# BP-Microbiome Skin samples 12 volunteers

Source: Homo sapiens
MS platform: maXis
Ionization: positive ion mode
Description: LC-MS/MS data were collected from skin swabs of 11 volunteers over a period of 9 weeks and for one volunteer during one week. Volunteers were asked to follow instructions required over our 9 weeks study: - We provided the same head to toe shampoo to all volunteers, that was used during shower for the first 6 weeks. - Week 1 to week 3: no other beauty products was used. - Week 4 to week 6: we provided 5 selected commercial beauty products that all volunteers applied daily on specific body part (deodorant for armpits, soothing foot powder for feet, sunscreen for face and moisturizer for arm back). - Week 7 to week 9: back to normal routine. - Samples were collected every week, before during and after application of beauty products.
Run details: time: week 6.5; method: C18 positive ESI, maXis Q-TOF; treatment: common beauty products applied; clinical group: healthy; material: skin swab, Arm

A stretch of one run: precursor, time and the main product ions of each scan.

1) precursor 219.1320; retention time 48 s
149.0182 ... 46
173.1300 ... 41
174.0165 ... 34
176.1182 ... 100
191.0149 ... 14
207.0596 ... 18
219.1314 ... 70

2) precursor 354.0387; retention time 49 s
116.9695 ... 55
183.0576 ... 76
198.9114 ... 42
205.1929 ... 62
219.8491 ... 35
234.1186 ... 42
248.0347 ... 83
267.0474 ... 67
268.0340 ... 13
278.7756 ... 13
285.0606 ... 25
310.0328 ... 42
311.0398 ... 100
311.7258 ... 15
312.0277 ... 30
337.0250 ... 47
337.2279 ... 29

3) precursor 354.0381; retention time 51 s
99.9541 ... 38
139.9815 ... 38
145.0888 ... 62
163.0243 ... 19
179.0639 ... 23
182.0449 ... 43
183.0280 ... 36
184.0136 ... 52
197.0374 ... 36
249.0361 ... 45
267.0324 ... 47
267.0552 ... 48
268.0339 ... 31
272.9545 ... 28
288.9268 ... 34
309.8998 ... 27
311.0347 ... 34
312.0558 ... 57
313.0293 ... 100
331.8647 ... 31
335.9440 ... 31

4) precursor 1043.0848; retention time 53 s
122.0810 ... 100
207.0652 ... 17
347.0268 ... 21
641.0112 ... 13
687.0836 ... 12
734.8463 ... 17
769.8285 ... 10
792.8721 ... 12
792.9785 ... 12
799.1033 ... 11
850.8453 ... 10
852.8819 ... 10
875.0683 ... 11
903.9474 ... 12
907.9564 ... 14
925.0179 ... 14
927.8073 ... 13
932.8278 ... 13
966.9100 ... 13
986.4426 ... 13
1035.4437 ... 12
1037.5045 ... 15

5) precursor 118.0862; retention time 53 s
118.0844 ... 100
118.1074 ... 25

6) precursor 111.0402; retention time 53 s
81.5226 ... 40
87.0092 ... 28
90.5245 ... 30
98.5127 ... 100
99.0146 ... 46
99.2636 ... 14
99.5354 ... 26

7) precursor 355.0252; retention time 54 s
144.9595 ... 51
152.9851 ... 54
177.9934 ... 38
184.0378 ... 31
236.9161 ... 29
250.0361 ... 38
251.0115 ... 53
253.9048 ... 5
267.0480 ... 51
268.0501 ... 23
291.0255 ... 52
308.8751 ... 44
309.0498 ... 39
310.0501 ... 39
311.0298 ... 34
311.1959 ... 19
314.8784 ... 39
326.8749 ... 29
337.2277 ... 40
338.0167 ... 44
342.0637 ... 40
355.0273 ... 100

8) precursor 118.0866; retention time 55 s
99.0241 ... 44
118.0865 ... 100

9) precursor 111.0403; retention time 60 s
78.0004 ... 100
87.0054 ... 34
90.1164 ... 36
90.9050 ... 26
97.0303 ... 75
105.0884 ... 25

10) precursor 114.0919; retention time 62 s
90.0164 ... 37
97.0264 ... 29
97.0636 ... 31
114.0941 ... 100

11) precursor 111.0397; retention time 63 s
87.0017 ... 90
87.8865 ... 71
88.0208 ... 100
89.0026 ... 91
91.0302 ... 78
99.0161 ... 84
108.0227 ... 88

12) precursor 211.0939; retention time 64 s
102.8727 ... 34
149.0603 ... 100
150.0697 ... 27
165.1017 ... 31
169.0511 ... 42
177.1057 ... 37
194.0348 ... 25
194.1428 ... 28
195.1268 ... 88
211.0977 ... 49

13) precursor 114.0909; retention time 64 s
114.0466 ... 44
114.0905 ... 100

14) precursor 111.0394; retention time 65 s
87.0034 ... 97
88.0245 ... 62
94.0554 ... 55
96.0088 ... 100
97.0312 ... 70
99.0142 ... 84
108.0177 ... 84

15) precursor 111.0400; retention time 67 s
81.5225 ... 42
87.0035 ... 38
89.5097 ... 37
96.8854 ... 8
98.5125 ... 41
99.0137 ... 69
99.5124 ... 49
99.5285 ... 100
108.5171 ... 37

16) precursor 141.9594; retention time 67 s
97.0651 ... 100
100.0335 ... 59
106.9407 ... 36
117.9669 ... 33
125.1019 ... 47

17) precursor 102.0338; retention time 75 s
79.0149 ... 42
83.0499 ... 52
88.0301 ... 69
97.0291 ... 100
100.0375 ... 31

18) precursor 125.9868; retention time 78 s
90.9527 ... 100
97.0664 ... 66

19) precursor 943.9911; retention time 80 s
155.0525 ... 15
282.9965 ... 11
307.1479 ... 15
358.0034 ... 8
375.9387 ... 10
396.1778 ... 15
407.0336 ... 12
564.7425 ... 8
569.0545 ... 10
675.7704 ... 10
675.8324 ... 13
697.8857 ... 9
704.2705 ... 16
713.9899 ... 11
742.1985 ... 13
752.9551 ... 6
813.1682 ... 8
846.8831 ... 10
848.4573 ... 12
860.5677 ... 9
940.8650 ... 7
943.9874 ... 100

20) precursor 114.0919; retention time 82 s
97.0264 ... 51
114.0919 ... 100

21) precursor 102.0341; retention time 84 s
79.0202 ... 68
88.0232 ... 54
97.0283 ... 100

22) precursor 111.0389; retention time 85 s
74.9771 ... 21
87.0045 ... 33
97.0284 ... 64
98.5119 ... 100
99.5292 ... 44
107.5192 ... 38
109.5259 ... 23

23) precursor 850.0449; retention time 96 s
151.0438 ... 40
245.9412 ... 43
282.1710 ... 39
317.9298 ... 19
359.9505 ... 29
429.1523 ... 27
431.9531 ... 25
472.9424 ... 24
475.1324 ... 33
486.9919 ... 26
523.9753 ... 40
524.5989 ... 19
583.9703 ... 32
606.9337 ... 29
693.9785 ... 21
695.4351 ... 20
706.9000 ... 42
762.8113 ... 40
808.0041 ... 100
808.0513 ... 44
808.4357 ... 24
809.0205 ... 25

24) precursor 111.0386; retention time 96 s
87.0035 ... 87
88.0245 ... 66
92.9865 ... 78
96.9989 ... 56
99.0142 ... 100

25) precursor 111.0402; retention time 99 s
88.0246 ... 100
98.0769 ... 40
98.9174 ... 14
102.0318 ... 54

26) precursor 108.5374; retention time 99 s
77.1600 ... 32
96.0089 ... 44
97.5146 ... 36
98.5097 ... 100

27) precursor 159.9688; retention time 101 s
80.9474 ... 17
120.0184 ... 8
125.9884 ... 17
131.9732 ... 37
137.9870 ... 47
139.8239 ... 31
141.9601 ... 41
149.9757 ... 30
159.9667 ... 100

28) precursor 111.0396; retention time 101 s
90.3997 ... 21
90.5251 ... 39
98.5140 ... 100
99.1646 ... 8
99.5312 ... 29

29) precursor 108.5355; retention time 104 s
89.9618 ... 46
90.9468 ... 48
98.0119 ... 44
98.5147 ... 100
106.5198 ... 56

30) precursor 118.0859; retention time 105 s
118.0871 ... 100

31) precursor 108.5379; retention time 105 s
87.0054 ... 50
89.5079 ... 42
97.5126 ... 37
98.5124 ... 100

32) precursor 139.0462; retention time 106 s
97.9568 ... 41
102.9720 ... 58
116.9651 ... 30
120.9814 ... 100

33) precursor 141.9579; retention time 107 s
95.0839 ... 100
97.0644 ... 75
106.9634 ... 87
111.0415 ... 97

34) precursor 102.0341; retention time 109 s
91.5373 ... 9
92.4449 ... 14
97.1008 ... 22
98.6447 ... 47
99.5312 ... 100
102.0317 ... 58

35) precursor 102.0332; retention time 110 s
79.0149 ... 14
97.0264 ... 100

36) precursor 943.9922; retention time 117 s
253.0850 ... 22
311.0170 ... 13
349.7540 ... 10
352.1449 ... 15
365.1023 ... 12
419.0530 ... 18
421.9841 ... 11
449.4216 ... 8
532.0106 ... 8
562.3926 ... 12
606.7774 ... 13
781.9996 ... 9
793.0790 ... 9
823.9122 ... 9
839.3910 ... 18
843.6064 ... 8
848.0352 ... 14
853.0211 ... 11
927.2137 ... 10
943.9830 ... 100

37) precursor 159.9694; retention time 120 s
74.9548 ... 54
81.0691 ... 54
131.9756 ... 40
132.9709 ... 34
141.0915 ... 40
141.9608 ... 100
142.0850 ... 44
143.9155 ... 52
147.0445 ... 39
159.9660 ... 54

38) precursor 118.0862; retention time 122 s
107.4967 ... 20
118.0877 ... 100

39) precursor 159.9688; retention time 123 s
97.8841 ... 18
97.9667 ... 100
100.9923 ... 27
102.8829 ... 19
106.9450 ... 54
131.9733 ... 60
141.0868 ... 29
141.9715 ... 34
143.1058 ... 55
159.9705 ... 94

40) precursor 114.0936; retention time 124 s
102.8507 ... 3
114.0920 ... 100

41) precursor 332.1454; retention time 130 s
105.0318 ... 37
135.1251 ... 22
137.0622 ... 46
149.0602 ... 100
150.0599 ... 43
151.0366 ... 29
157.1165 ... 25
167.0670 ... 24
174.9039 ... 41
180.0895 ... 42
184.1053 ... 30
193.9853 ... 40
236.0876 ... 36
243.1002 ... 27
249.0375 ... 31
251.7680 ... 26
262.0305 ... 17
263.0516 ... 26
264.0586 ... 28
266.9512 ... 28
272.1536 ... 34
315.1183 ... 27

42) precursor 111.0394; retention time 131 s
87.0055 ... 100
97.0265 ... 100
99.0123 ... 100
99.0301 ... 79
109.0397 ... 85

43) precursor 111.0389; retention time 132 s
90.9450 ... 40
97.0304 ... 63
99.0123 ... 100

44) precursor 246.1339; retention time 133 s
125.0331 ... 27
132.0292 ... 100
133.0282 ... 22
167.1159 ... 15
175.1143 ... 15
193.0479 ... 35
196.9565 ... 28
200.0767 ... 25
200.1288 ... 25
201.1297 ... 27
212.1334 ... 23
213.1074 ... 15
227.1180 ... 10
246.1334 ... 54

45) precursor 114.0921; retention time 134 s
113.0723 ... 38
114.0908 ... 100

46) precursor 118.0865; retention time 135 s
113.9640 ... 12
118.0845 ... 100

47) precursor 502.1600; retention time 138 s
161.0681 ... 44
209.0380 ... 26
227.1150 ... 30
267.1299 ... 30
269.1873 ... 47
281.1338 ... 30
301.1609 ... 25
322.0303 ... 23
390.9724 ... 30
403.2048 ... 34
412.1314 ... 22
420.9600 ... 23
422.1926 ... 40
442.1146 ... 28
455.1505 ... 37
467.1246 ... 37
473.1202 ... 27
484.6703 ... 26
486.1331 ... 25
499.1581 ... 51
500.1847 ... 29
502.1553 ... 100

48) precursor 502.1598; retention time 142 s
109.0252 ... 19
126.0577 ... 20
142.0850 ... 16
155.1021 ... 17
176.9870 ... 15
182.0771 ... 12
209.0811 ... 12
245.1440 ... 15
255.1100 ... 12
270.0621 ... 12
284.1618 ... 11
287.0375 ... 19
317.0847 ... 28
344.0300 ... 11
391.1099 ... 12
395.0986 ... 11
402.0240 ... 19
417.0412 ... 18
467.3265 ... 13
471.1073 ... 16
484.1670 ... 15
502.1587 ... 100

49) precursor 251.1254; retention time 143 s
155.1418 ... 57
191.9199 ... 34
197.0458 ... 62
197.1184 ... 43
217.1047 ... 43
233.9211 ... 49
251.1222 ... 100

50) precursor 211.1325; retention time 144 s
99.0440 ... 39
109.0626 ... 35
109.1062 ... 53
133.0833 ... 45
149.0570 ... 13
153.0966 ... 65
169.1200 ... 36
175.0942 ... 100
193.0065 ... 49
195.1223 ... 55
211.1287 ... 55

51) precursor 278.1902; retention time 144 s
88.9559 ... 69
127.0821 ... 72
162.0359 ... 78
167.0312 ... 84
168.1120 ... 66
225.1540 ... 53
233.1352 ... 100
235.0565 ... 96
241.1423 ... 54
243.1624 ... 58
259.0562 ... 49
260.1484 ... 78
261.0663 ... 59
261.1337 ... 87
273.1189 ... 47

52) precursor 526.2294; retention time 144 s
100.0774 ... 29
131.9779 ... 22
163.0777 ... 24
175.1302 ... 24
195.1022 ... 65
211.0736 ... 20
214.0749 ... 24
225.0973 ... 27
247.1402 ... 20
250.0866 ... 21
251.1055 ... 24
255.0880 ... 21
265.1129 ... 26
275.1088 ... 32
283.0137 ... 23
283.1006 ... 22
299.1359 ... 20
311.1280 ... 46
313.1385 ... 25
347.1418 ... 100
418.0895 ... 26
488.2790 ... 25

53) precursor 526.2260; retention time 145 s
138.0666 ... 53
196.1121 ... 59
211.0774 ... 100
225.1063 ... 38
243.1313 ... 43
270.8600 ... 58
274.1679 ... 52
276.1035 ... 48
281.1939 ... 52
283.1495 ... 49
294.1132 ... 37
299.1393 ... 38
309.1480 ... 69
311.1330 ... 54
327.1268 ... 44
329.0966 ... 45
340.1255 ... 53
347.1543 ... 43
409.0138 ... 57
485.0513 ... 42
487.4228 ... 57
523.2711 ... 39

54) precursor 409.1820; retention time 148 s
101.0662 ... 42
182.0878 ... 56
211.1384 ... 47
231.0141 ... 28
247.1494 ... 34
253.9175 ... 38
269.0926 ... 35
273.2599 ... 38
274.9681 ... 40
303.1304 ... 49
326.9864 ... 54
361.0870 ... 30
368.0216 ... 25
389.1622 ... 39
391.3418 ... 36
394.1902 ... 47
397.8416 ... 41
401.1714 ... 42
407.1982 ... 32
407.2504 ... 24
407.3427 ... 45
409.1851 ... 100

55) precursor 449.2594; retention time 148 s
129.0990 ... 34
140.0685 ... 37
147.0838 ... 33
175.0715 ... 100
213.1044 ... 27
219.1039 ... 25
223.1003 ... 34
228.1706 ... 38
263.1000 ... 25
270.1339 ... 28
283.1606 ... 25
313.0502 ... 24
332.1108 ... 27
345.9093 ... 28
391.2356 ... 29
393.9574 ... 36
404.8989 ... 29
409.2306 ... 29
414.9813 ... 24
443.2563 ... 36
446.2707 ... 25
449.2535 ... 92

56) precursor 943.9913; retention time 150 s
116.0703 ... 36
167.0978 ... 31
177.0901 ... 23
233.1249 ... 31
288.0623 ... 25
291.1171 ... 33
298.1462 ... 42
313.2121 ... 34
317.0835 ... 38
330.0310 ... 27
347.1453 ... 29
411.1914 ... 35
422.0781 ... 33
426.1844 ... 26
433.1566 ... 25
438.2065 ... 26
445.9641 ... 24
472.0915 ... 33
773.1525 ... 42
873.7750 ... 35
941.2803 ... 45
943.9859 ... 100

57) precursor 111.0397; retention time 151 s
74.9771 ... 77
99.0182 ... 100
99.9958 ... 29
111.0416 ... 87

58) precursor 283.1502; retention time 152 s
102.0539 ... 20
103.0746 ... 14
111.0961 ... 36
115.8777 ... 48
123.0802 ... 52
136.0719 ... 59
137.0779 ... 42
170.9695 ... 47
179.2075 ... 14
201.1184 ... 56
213.1857 ... 48
220.0908 ... 35
221.0267 ... 47
221.1124 ... 51
238.1601 ... 25
240.2169 ... 15
259.0304 ... 56
261.0638 ... 66
265.1430 ... 100
265.2163 ... 51
283.1477 ... 80

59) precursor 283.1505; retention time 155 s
87.0463 ... 15
99.0479 ... 20
149.0764 ... 22
159.0762 ... 14
177.0056 ... 16
179.8068 ... 25
183.0979 ... 16
184.7830 ... 14
184.8640 ... 13
191.0643 ... 15
199.1077 ... 13
205.1160 ... 14
207.2569 ... 20
211.1067 ... 15
223.1271 ... 15
236.0877 ... 20
251.0848 ... 29
265.1388 ... 17
266.9090 ... 17
276.1463 ... 23
281.1738 ... 14
283.1505 ... 100

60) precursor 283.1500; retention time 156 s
115.0851 ... 27
123.0383 ... 26
125.1309 ... 25
127.0730 ... 32
133.0625 ... 24
137.0616 ... 22
140.0756 ... 38
152.0719 ... 33
159.0862 ... 38
170.0869 ... 40
196.0424 ... 28
208.1020 ... 27
227.0790 ... 41
231.2106 ... 34
233.2070 ... 22
247.0151 ... 25
247.1358 ... 42
251.1533 ... 33
265.1365 ... 33
267.1591 ... 34
281.1404 ... 26
283.1489 ... 100

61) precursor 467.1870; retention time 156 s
140.0732 ... 85
153.1305 ... 81
219.2099 ... 47
233.0795 ... 60
242.0289 ... 53
243.0568 ... 66
251.1754 ... 46
268.9981 ... 87
284.1953 ... 82
286.1558 ... 65
313.1875 ... 76
315.1078 ... 66
316.0896 ... 87
325.0374 ... 87
334.1065 ... 71
387.0631 ... 50
404.2233 ... 43
405.6914 ... 71
447.2036 ... 59
448.2341 ... 51
459.6912 ... 100
465.1716 ... 71

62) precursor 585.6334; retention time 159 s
113.0406 ... 36
133.0947 ... 40
169.1315 ... 34
181.0499 ... 100
185.1290 ... 34
264.1426 ... 32
268.0827 ... 41
271.2166 ... 34
274.1480 ... 61
302.1206 ... 38
311.1433 ... 31
325.1557 ... 31
343.1173 ... 50
344.2070 ... 41
355.1695 ... 38
390.9330 ... 42
397.1482 ... 36
452.2160 ... 34
458.2943 ... 34
550.9485 ... 41
583.9613 ... 33
585.6299 ... 87

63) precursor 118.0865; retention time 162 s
113.9618 ... 17
118.0872 ... 100
